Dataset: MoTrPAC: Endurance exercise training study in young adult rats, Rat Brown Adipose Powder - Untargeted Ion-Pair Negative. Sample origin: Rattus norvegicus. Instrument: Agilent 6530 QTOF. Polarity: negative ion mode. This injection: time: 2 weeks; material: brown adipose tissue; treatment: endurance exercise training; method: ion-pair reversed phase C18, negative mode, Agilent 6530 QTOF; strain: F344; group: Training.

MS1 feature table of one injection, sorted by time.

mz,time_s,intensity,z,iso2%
578.930,9,2.1e3,-,-
652.906,11,2.1e3,-,-
610.911,14,2.3e3,1,-
362.292,15,2.8e3,-,-
674.944,16,2.1e3,-,-
438.965,17,2.4e3,-,-
103.042,20,2.9e3,-,-
87.047,22,2.4e3,-,-
492.953,25,2.6e3,-,-
119.036,27,4.1e3,-,-
562.985,27,2.6e3,-,-
698.928,32,2.2e3,-,-
545.002,35,2.6e3,-,-
634.885,35,2.2e3,-,-
680.953,36,2.6e3,-,-
412.933,40,2.2e3,-,-
638.966,44,2.8e3,1,-
492.951,45,3.5e3,-,-
640.953,46,2.4e3,-,-
452.918,47,3.1e3,-,-
604.971,47,2.4e3,-,-
512.931,48,2.5e3,-,-
558.959,50,3.2e3,-,-
536.916,50,2.6e3,-,-
540.969,51,3.8e3,-,-
552.890,53,2.7e3,-,-
674.943,57,2.4e3,-,-
542.987,60,6.4e3,-,-
946.971,60,6.2e3,-,-
864.967,61,6.2e3,-,-
684.983,61,5.9e3,-,-
651.035,62,8.0e3,-,-
650.039,62,7.4e3,-,-
1034.944,63,8.6e3,-,-
870.929,63,6.2e3,-,-
1102.972,63,6.2e3,-,-
1132.938,63,5.3e3,-,-
758.963,64,1.0e4,-,-
952.937,64,9.4e3,-,-
496.978,64,7.5e3,-,-
1196.947,65,6.1e3,-,-
1188.984,66,1.1e4,-,-
896.918,66,1.0e4,-,-
254.979,66,1.0e4,-,-
716.931,66,1.0e4,-,-
978.923,66,1.0e4,-,-
961.950,66,9.8e3,1,-
991.017,66,9.4e3,-,-
158.996,66,8.4e3,-,-
1147.932,66,8.0e3,1,-
602.978,66,7.2e3,-,-
227.111,66,7.1e3,-,-
1043.956,66,7.0e3,1,-
1060.934,66,6.9e3,-,-
1089.948,66,6.8e3,-,-
1114.909,66,6.6e3,-,-
909.016,66,6.5e3,-,-
765.995,66,5.9e3,-,-
701.040,66,5.6e3,-,-
1180.948,66,5.5e3,-,-
1048.952,66,5.4e3,-,-
1000.960,66,5.3e3,-,-
1142.943,66,5.2e3,-,-
1114.964,66,5.1e3,-,-
1050.935,66,4.7e3,-,-
963.029,66,4.5e3,-,-
865.049,66,4.3e3,-,-
437.968,66,4.2e3,-,-
767.073,66,4.2e3,-,-
603.059,66,3.7e3,-,-
879.063,67,8.2e3,-,-
977.042,67,7.7e3,-,-
1171.003,67,7.4e3,-,-
781.080,67,7.2e3,-,-
1157.024,67,6.8e3,-,-
803.023,67,6.6e3,-,-
721.018,67,6.5e3,-,-
863.086,67,6.0e3,-,-
799.023,67,4.4e3,-,-
1064.931,67,4.1e3,-,-
897.009,67,3.2e3,-,-
268.104,72,5.4e3,-,-
325.125,73,1.1e4,-,-
345.143,73,4.5e3,-,-
127.052,73,3.8e3,-,-
161.046,73,3.0e3,-,-
500.167,74,1.1e4,-,-
750.196,74,8.7e3,-,-
271.005,74,7.2e3,-,-
714.107,75,1.1e4,-,-
633.135,75,9.5e3,-,-
339.064,75,4.7e3,-,-
111.948,75,4.4e3,-,-
81.955,75,3.6e3,-,-
771.060,75,3.0e3,-,-
521.033,75,3.0e3,-,-
459.140,75,2.8e3,-,-
1116.188,76,1.1e4,-,-
866.159,76,9.7e3,-,-
1187.632,76,9.1e3,-,-
